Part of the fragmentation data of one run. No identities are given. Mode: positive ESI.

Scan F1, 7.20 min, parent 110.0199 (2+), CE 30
50.6300 48
62.9631 43
69.2059 100
97.4230 84

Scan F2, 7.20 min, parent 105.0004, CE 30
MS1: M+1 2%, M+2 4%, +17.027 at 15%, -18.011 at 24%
64.9780 95
83.9678 84
83.9900 92
87.0618 100

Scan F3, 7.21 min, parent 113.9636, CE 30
53.1957 62
55.8081 61
57.7210 69
62.5552 68
66.6302 60
66.8791 57
70.8384 67
70.8418 72
84.4091 100

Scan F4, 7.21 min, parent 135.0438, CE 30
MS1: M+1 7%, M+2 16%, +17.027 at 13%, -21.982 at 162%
70.9708 41
135.0439 100

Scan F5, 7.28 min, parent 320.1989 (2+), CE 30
59.0496 10
70.0654 11
73.0288 12
80.0545 10
87.0439 52
89.0596 100
103.0387 50
103.0753 12
106.4654 9
107.5479 8
109.0568 9
133.0857 67
141.9122 8
147.0642 10
155.0985 9
162.0884 10
177.1116 27
184.1015 18
228.1267 9
235.1169 8
244.3347 8
303.1725 21

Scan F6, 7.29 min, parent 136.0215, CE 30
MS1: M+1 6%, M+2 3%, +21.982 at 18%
52.5247 11
54.1395 12
67.1257 11
97.4253 14
107.8443 12
115.7799 11
119.9701 11
136.0215 100

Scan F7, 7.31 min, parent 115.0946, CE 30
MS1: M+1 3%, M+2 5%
54.2519 30
68.9042 100
94.6314 26
97.4224 48

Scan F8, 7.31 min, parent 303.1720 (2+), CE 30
59.0497 9
73.0288 21
80.0545 10
87.0440 45
89.0596 90
103.0388 34
109.0571 15
121.0647 6
122.0680 5
124.0748 20
129.0546 7
131.0700 12
133.0858 48
138.0915 9
139.0941 5
153.0826 5
175.0963 6
177.1122 12
180.1017 100
235.1169 6
283.1750 5
303.1700 9

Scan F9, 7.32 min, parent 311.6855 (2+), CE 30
59.0497 15
68.6358 16
73.0288 22
85.0284 8
87.0440 35
89.0596 100
97.4256 5
102.0672 7
103.0388 32
103.0752 7
109.0569 7
129.0545 7
131.0698 12
133.0856 59
147.0650 5
162.0887 5
177.1121 16
184.1012 10
191.0903 6
206.1142 10
221.1385 4
235.1172 5

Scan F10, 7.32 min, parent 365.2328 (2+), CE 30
59.0496 5
68.7543 9
73.0288 14
80.0545 4
87.0440 100
89.0596 56
97.4226 4
102.0674 5
113.0597 7
131.0701 13
133.0858 32
155.0988 4
175.0970 5
177.1123 13
199.1245 3
221.1391 11
243.1513 3
339.2010 5
347.7150 9
459.2796 4
474.2985 3

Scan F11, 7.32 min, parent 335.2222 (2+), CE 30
68.6690 8
73.0287 15
80.0546 11
87.0439 8
89.0596 100
90.0628 4
102.0672 13
120.0804 5
124.0802 5
133.0855 56
155.0986 8
177.1125 24
199.1250 14
221.1378 13
318.1957 31
318.6974 11
327.2013 3
415.2531 4
459.2779 7
503.3036 4

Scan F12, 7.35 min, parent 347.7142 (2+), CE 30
59.0496 4
68.6668 4
68.6707 4
73.0288 9
73.0650 4
80.0547 4
87.0440 100
88.0471 3
89.0596 62
90.0629 3
97.4233 4
102.0671 4
103.0388 4
113.0593 5
131.0701 6
133.0854 32
155.0984 4
175.0964 3
177.1119 15
199.1243 4
221.1383 5
503.3076 3

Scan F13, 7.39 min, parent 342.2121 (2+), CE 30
59.0497 47
73.0289 19
86.0964 10
87.0441 67
89.0596 100
97.4204 11
97.4272 24
103.0388 44
103.0754 10
117.0906 9
130.0649 11
131.0696 9
133.0857 64
147.0650 8
153.0835 8
175.0962 10
177.1121 16
221.1384 11
316.1796 43
316.6805 11
325.1859 8
325.2210 30

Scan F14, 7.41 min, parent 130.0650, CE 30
60.9515 88
70.9738 98
103.0835 97
115.9090 100

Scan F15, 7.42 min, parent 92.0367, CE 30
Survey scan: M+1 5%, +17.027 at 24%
52.0186 51
59.9307 71
79.9665 46
89.0018 100

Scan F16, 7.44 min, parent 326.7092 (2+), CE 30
58.0418 4
73.0287 20
80.0546 15
87.0440 8
89.0596 100
90.0629 3
98.9840 6
102.0674 11
124.0805 6
133.0856 52
155.0988 8
177.1118 23
199.1249 8
221.1381 7
318.1960 4
459.2796 3

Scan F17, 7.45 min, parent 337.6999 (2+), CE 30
70.0655 12
84.0811 9
87.0441 20
89.0596 100
124.0757 8
133.0856 37
144.0770 9
166.0894 14
177.1116 14
188.1034 13
188.6056 6
210.1147 8
214.1065 8
292.0189 8
329.1849 10
437.2364 9
481.2599 36
525.2874 39
526.2880 14
548.6547 6
569.3125 17
657.3686 11

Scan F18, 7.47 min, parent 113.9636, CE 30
50.4151 91
51.8241 100
67.3856 85
92.8146 100
102.6048 96

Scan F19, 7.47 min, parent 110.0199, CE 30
64.6928 33
68.8401 69
72.0828 49
77.4841 42
97.4241 100

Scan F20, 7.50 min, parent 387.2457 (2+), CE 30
59.0497 5
73.0288 11
73.0651 3
80.0545 6
87.0439 100
88.0471 3
89.0596 68
90.0630 5
102.0674 5
103.0386 3
124.0802 3
131.0700 9
133.0856 35
175.0956 4
177.1118 12
199.1250 6
221.1380 6
228.6445 5
243.1509 4
250.6565 4
369.7274 19
370.2284 5

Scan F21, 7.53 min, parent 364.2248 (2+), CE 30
59.0497 16
70.0656 7
73.0287 12
80.0547 8
87.0441 53
89.0596 100
102.0676 10
103.0389 68
103.0753 15
131.0702 12
133.0859 49
147.0652 10
177.1118 25
199.1259 9
221.1377 13
243.1521 12
338.1946 46
338.6947 8
346.7062 9
347.2004 15
447.9186 7
514.9170 7

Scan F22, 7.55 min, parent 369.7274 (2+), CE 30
59.0496 11
69.0339 3
73.0288 22
73.0651 4
80.0546 5
87.0440 100
88.0474 4
89.0597 69
101.0596 11
102.0670 3
103.0388 7
113.0597 5
117.0907 5
131.0700 7
133.0857 37
155.0991 3
175.0966 4
177.1122 17
199.1253 4
221.1378 5

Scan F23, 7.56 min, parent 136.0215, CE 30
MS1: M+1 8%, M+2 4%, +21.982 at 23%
50.5093 17
53.2229 18
70.3536 19
79.4171 16
86.9635 17
96.3332 17
102.5389 17
127.3712 19
136.0213 100

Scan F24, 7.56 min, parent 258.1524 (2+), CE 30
70.0656 7
110.0713 3
126.0911 19
134.0835 12
164.0943 100
164.5960 20
186.6049 8
195.6103 17
196.1113 3
390.2118 6

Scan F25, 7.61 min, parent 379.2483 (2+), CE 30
58.0418 5
73.0287 12
80.0546 10
87.0440 19
89.0596 100
99.3514 4
102.0673 10
133.0857 56
155.0983 5
177.1116 23
199.1249 9
205.2375 3
221.1377 18
221.6395 4
243.1500 4
265.1638 4
340.2085 29
340.7102 6
354.0572 3
362.2219 20
362.7248 7
483.1218 4

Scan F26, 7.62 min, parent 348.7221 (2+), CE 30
58.0418 5
73.0287 19
80.0546 13
87.0440 9
89.0596 100
90.0628 3
102.0673 10
124.0805 6
133.0856 56
155.0988 8
177.1118 25
199.1249 11
221.1381 11
243.1511 3
340.2088 8
503.3058 4

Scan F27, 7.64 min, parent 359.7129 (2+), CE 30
86.0964 6
87.0441 10
89.0596 100
90.0630 7
133.0856 41
144.0770 8
166.0897 12
177.1118 12
188.1024 19
210.1161 11
232.1286 8
283.1748 5
342.2129 9
351.2000 17
351.7014 8
481.2600 22
525.2874 27
526.2905 10
569.3132 29
570.3170 8
613.3389 13
701.3909 5

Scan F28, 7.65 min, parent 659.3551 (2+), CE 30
120.0805 8
129.1021 21
147.0762 11
157.0607 23
157.0967 8
175.0716 15
226.1549 28
228.0979 25
229.1548 100
230.1575 7
246.1083 12
268.1284 7
315.1295 8
333.1402 16
376.2240 9
493.2909 13
650.3518 9
659.3560 89
985.5698 16
986.5732 9
1089.5563 28
1090.5626 13

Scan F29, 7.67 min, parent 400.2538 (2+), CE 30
59.0496 9
68.2392 12
73.0287 37
87.0440 100
89.0596 35
97.4233 7
101.0595 17
103.0387 11
131.0701 7
133.0857 22
147.0649 5
177.1116 7
219.1224 5
221.1372 3
327.2009 8
355.1942 7
383.2269 17

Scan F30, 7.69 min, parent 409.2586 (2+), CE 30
68.5435 6
73.0286 11
80.0546 6
87.0440 100
88.0474 3
89.0596 65
97.4250 5
102.0673 5
131.0699 8
133.0856 36
175.0958 3
177.1118 13
199.1253 4
221.1377 7
228.6436 6
243.1513 4
250.6560 6
340.2092 3
391.7399 15
392.2409 7

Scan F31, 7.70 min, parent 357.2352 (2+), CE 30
58.0418 4
68.1542 5
73.0287 17
80.0546 14
87.0440 10
89.0596 100
90.0630 4
102.0673 11
107.0701 4
124.0803 6
133.0856 55
134.0894 3
155.0987 6
177.1118 23
199.1249 12
221.1380 14
243.1509 7
283.1756 3
340.2089 44
340.7100 13
459.2781 4
503.3033 4

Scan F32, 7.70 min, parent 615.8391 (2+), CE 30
120.0806 11
129.1019 17
131.0811 29
157.0969 11
159.0764 28
181.0967 6
185.0911 8
226.1551 28
229.1545 100
230.1573 8
246.1077 10
268.1288 9
376.2229 8
493.2896 40
493.7903 14
536.8030 16
537.3026 9
606.8351 10
607.3378 11
615.8400 49
1002.5277 32
1003.5247 13

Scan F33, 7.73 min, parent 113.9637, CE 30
51.0700 80
51.2722 87
92.1162 82
97.4263 100
101.3125 85

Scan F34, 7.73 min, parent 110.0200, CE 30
52.5083 96
70.8406 96
70.8442 100
72.8514 80
74.3196 83
103.2869 91

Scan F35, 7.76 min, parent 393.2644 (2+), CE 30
59.0497 3
68.5180 5
68.5220 8
71.0859 4
73.0287 8
87.0440 30
89.0596 100
90.0629 3
97.4263 6
103.0389 12
131.0699 6
133.0857 41
149.0226 13
150.0265 15
151.0280 10
175.0957 3
177.1111 16
221.1383 5
723.4394 12
740.4599 10

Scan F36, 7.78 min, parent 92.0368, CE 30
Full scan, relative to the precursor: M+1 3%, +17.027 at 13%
52.0188 69
89.0021 100

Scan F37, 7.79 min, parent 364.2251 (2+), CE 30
58.0418 6
59.0497 23
73.0288 18
80.0546 15
87.0440 34
89.0597 100
90.0631 5
102.0675 13
103.0388 78
103.0752 19
124.0807 7
131.0701 7
133.0857 57
147.0649 6
155.0988 7
177.1120 24
199.1250 13
221.1384 19
243.1510 17
347.1994 17
347.7008 5
355.7114 7

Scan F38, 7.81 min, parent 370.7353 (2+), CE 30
58.0418 5
73.0288 19
80.0546 12
87.0440 10
89.0596 100
90.0628 3
102.0673 10
124.0804 6
133.0856 56
155.0988 8
177.1118 26
199.1249 14
221.1381 16
243.1512 5
362.2217 12
362.7237 4
547.3315 3

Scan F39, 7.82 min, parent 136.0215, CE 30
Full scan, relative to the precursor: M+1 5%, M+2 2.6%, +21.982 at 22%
68.3328 18
79.1132 21
90.8110 19
97.4240 21
101.7494 17
113.6507 20
136.0214 100

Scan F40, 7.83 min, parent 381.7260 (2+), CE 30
68.5682 16
87.0441 16
89.0597 100
90.0628 8
133.0857 52
164.0705 13
166.0901 8
177.1120 13
180.1024 17
181.1048 11
182.0811 21
188.1028 12
210.1163 16
232.1293 10
304.1733 11
364.2262 14
373.2139 30
373.7140 10
481.2643 9
525.2880 25
569.3160 24
613.3387 29

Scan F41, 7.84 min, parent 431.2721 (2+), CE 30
68.6241 9
73.0289 10
80.0547 6
87.0440 100
89.0597 71
97.4219 5
102.0674 4
103.0389 5
124.0802 5
131.0702 12
133.0857 42
175.0966 4
177.1122 14
206.6300 5
207.6374 5
221.1380 8
228.6436 7
243.1516 4
250.6552 5
272.6689 4
413.7551 13
414.2592 4

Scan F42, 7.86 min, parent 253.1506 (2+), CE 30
57.0703 11
60.0813 20
67.0547 21
68.5821 21
69.0703 21
81.0701 25
85.0284 92
95.0853 31
97.4225 18
98.9840 100
109.1010 20
121.0652 9
121.1009 8
122.0269 26
155.6041 28
162.6120 44
183.6355 27
217.1221 13
223.1693 8
258.1700 10
260.1487 9
384.2733 21

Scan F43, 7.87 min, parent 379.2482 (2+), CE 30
58.0418 4
73.0287 18
73.0651 3
80.0546 16
87.0439 12
89.0596 100
90.0628 5
102.0674 11
103.0386 3
124.0809 5
133.0856 56
134.0889 4
155.0987 5
177.1118 23
199.1248 11
221.1381 16
243.1511 7
265.1638 4
362.2216 47
362.7233 16
370.7354 7
547.3334 3

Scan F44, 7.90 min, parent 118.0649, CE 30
56.8391 15
62.5314 17
68.2215 100
93.8575 14
96.1523 13
97.4250 59

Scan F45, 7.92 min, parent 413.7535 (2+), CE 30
59.0496 28
68.7231 7
73.0287 28
80.0545 6
87.0440 100
89.0596 82
97.4250 5
101.0595 13
102.0676 4
103.0387 10
113.0594 5
117.0908 9
131.0702 9
133.0856 47
145.0491 3
151.0750 6
175.0595 3
175.1329 4
177.1114 17
199.1250 4
221.1380 6
239.1488 11

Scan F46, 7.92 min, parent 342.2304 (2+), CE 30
59.0495 8
69.6577 5
69.6610 11
73.0287 20
80.0545 14
87.0439 12
89.0596 64
97.4267 6
102.0672 14
133.0854 38
146.0929 7
149.0231 16
155.0981 8
177.1121 27
193.0492 100
199.1251 14
221.1380 12
237.0757 64
243.1509 13
296.1832 7
325.2013 6
641.0715 5

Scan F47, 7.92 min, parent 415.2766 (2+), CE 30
72.0810 4
73.0288 11
86.0966 4
87.0440 32
89.0596 100
90.0630 4
99.0438 3
103.0388 18
119.0854 4
131.0701 5
133.0857 53
134.0893 5
147.0652 3
177.1116 20
220.1322 4
221.1380 7
237.1583 3
250.1428 7
767.4591 8
768.4713 4
784.4818 11
785.4910 3

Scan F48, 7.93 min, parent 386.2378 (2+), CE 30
59.0496 16
73.0288 18
80.0546 16
87.0440 36
89.0596 100
90.0630 4
102.0674 13
103.0388 78
103.0751 13
124.0804 9
131.0701 9
133.0857 59
147.0651 7
155.0987 6
177.1119 22
199.1250 10
221.1382 18
243.1510 8
265.1643 6
369.2115 20
369.7133 8
377.7250 8

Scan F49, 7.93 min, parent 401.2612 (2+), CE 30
58.0419 4
73.0288 17
80.0546 11
87.0440 11
89.0596 100
90.0629 3
102.0674 11
124.0805 6
133.0857 58
155.0988 5
177.1119 23
199.1250 10
221.1383 17
243.1512 10
265.1642 4
384.2349 40
384.7367 13
392.7480 7
547.3312 3

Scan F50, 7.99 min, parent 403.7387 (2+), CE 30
87.0437 13
89.0596 100
133.0856 51
134.0891 5
144.0766 6
166.0893 9
177.1115 18
188.1026 18
210.1153 12
232.1286 11
254.1413 8
313.0699 7
367.0808 9
385.0909 5
386.2400 10
395.2253 30
395.7275 14
525.2866 13
569.3149 17
613.3407 27
614.3433 7
657.3646 18

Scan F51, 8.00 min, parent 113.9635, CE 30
98.7180 100

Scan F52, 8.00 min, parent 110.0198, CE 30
55.9983 80
57.6624 82
62.9845 82
63.8425 76
64.3780 77
70.8449 87
71.7512 87
82.8482 96
88.8765 83
96.4793 100

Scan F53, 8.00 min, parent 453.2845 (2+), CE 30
68.5793 6
73.0288 11
80.0546 6
87.0439 100
89.0596 68
90.0627 4
97.4260 5
102.0672 8
113.0592 5
124.0803 5
131.0699 11
133.0856 38
175.0955 4
177.1118 15
199.1249 4
219.1228 4
221.1383 9
228.6436 5
229.6512 5
250.6563 7
435.7674 16
436.2704 9

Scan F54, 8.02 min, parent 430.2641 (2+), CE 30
68.5480 12
73.0288 31
80.0547 10
87.0440 54
88.0756 26
89.0596 100
102.0674 8
103.0388 59
103.0752 21
109.0569 6
131.0697 8
133.0857 54
147.0650 8
147.1009 6
177.1120 15
199.1247 6
221.1383 10
382.2194 9
385.2422 6
390.7324 7
404.2325 8
430.2640 11

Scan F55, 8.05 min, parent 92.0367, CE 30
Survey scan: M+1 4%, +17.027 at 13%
57.4549 24
61.0635 22
65.3133 24
68.5458 100
89.0017 37

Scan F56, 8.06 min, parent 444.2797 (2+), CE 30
73.0287 90
80.0546 4
87.0439 86
89.0596 85
91.0571 4
101.0595 100
103.0387 18
117.0544 3
131.0699 11
133.0856 51
175.0958 3
177.1117 14
205.1067 6
219.1214 3
221.1382 5
243.1506 3
359.0281 5
369.2113 6
371.2280 10
399.2209 11
427.2534 32
428.2589 3

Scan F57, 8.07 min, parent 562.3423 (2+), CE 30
87.0440 100
89.0596 37
103.0387 4
131.0698 4
133.0856 23
177.1121 7
219.1220 4
545.3165 25
562.3442 32

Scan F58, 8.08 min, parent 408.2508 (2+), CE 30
59.0496 7
73.0287 14
80.0546 9
87.0439 36
89.0596 100
102.0673 8
103.0387 65
103.0750 6
131.0699 9
133.0856 56
147.0650 5
177.1118 21
199.1248 9
221.1380 13
228.1277 5
243.1512 7
250.1402 5
362.2214 7
391.2242 26
391.7260 9
399.7379 11
400.2395 5

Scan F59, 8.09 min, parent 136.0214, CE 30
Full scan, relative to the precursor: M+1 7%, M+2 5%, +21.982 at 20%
67.9726 14
70.3547 21
83.0534 14
87.7691 14
97.7271 16
136.0214 100

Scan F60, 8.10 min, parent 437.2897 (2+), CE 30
68.4052 9
73.0287 7
73.0651 3
87.0440 29
89.0596 100
90.0630 3
97.4251 5
103.0386 17
107.0698 4
131.0702 5
133.0857 51
175.0961 4
177.1119 20
180.1013 18
199.1252 4
221.1374 7
303.1702 15
428.7751 3
811.4877 12
812.4888 4
828.5139 18
829.5165 5

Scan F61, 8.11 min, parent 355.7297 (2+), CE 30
59.0496 99
68.4590 17
68.4630 18
73.0287 43
80.0545 19
86.0962 11
87.0439 25
89.0597 100
97.4245 17
98.0964 29
102.0671 18
117.0909 36
133.0858 51
155.1173 11
175.1331 13
177.1115 31
183.1854 20
199.1248 22
211.1799 28
221.1378 22
239.1751 26
339.2383 48

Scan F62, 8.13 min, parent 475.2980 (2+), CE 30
68.5006 6
68.5046 5
73.0288 13
80.0546 7
87.0440 100
89.0596 81
97.4254 7
103.0386 4
113.0594 5
124.0804 5
131.0704 10
133.0856 47
134.0894 5
177.1117 18
221.1374 5
228.6435 7
229.6504 5
250.6570 5
272.6695 5
283.1748 4
457.7801 13
458.2916 10

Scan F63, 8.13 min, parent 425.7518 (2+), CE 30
87.0440 15
89.0596 100
90.0628 8
97.4217 10
133.0856 51
144.0764 7
166.0898 8
177.1121 15
188.1027 11
210.1161 15
232.1295 16
254.1418 8
408.2526 8
417.2379 25
417.7408 12
525.2874 9
569.3132 13
613.3423 20
614.3453 8
657.3654 22
658.3663 6
701.3922 16

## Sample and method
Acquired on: Thermo Scientific Q Exactive Plus
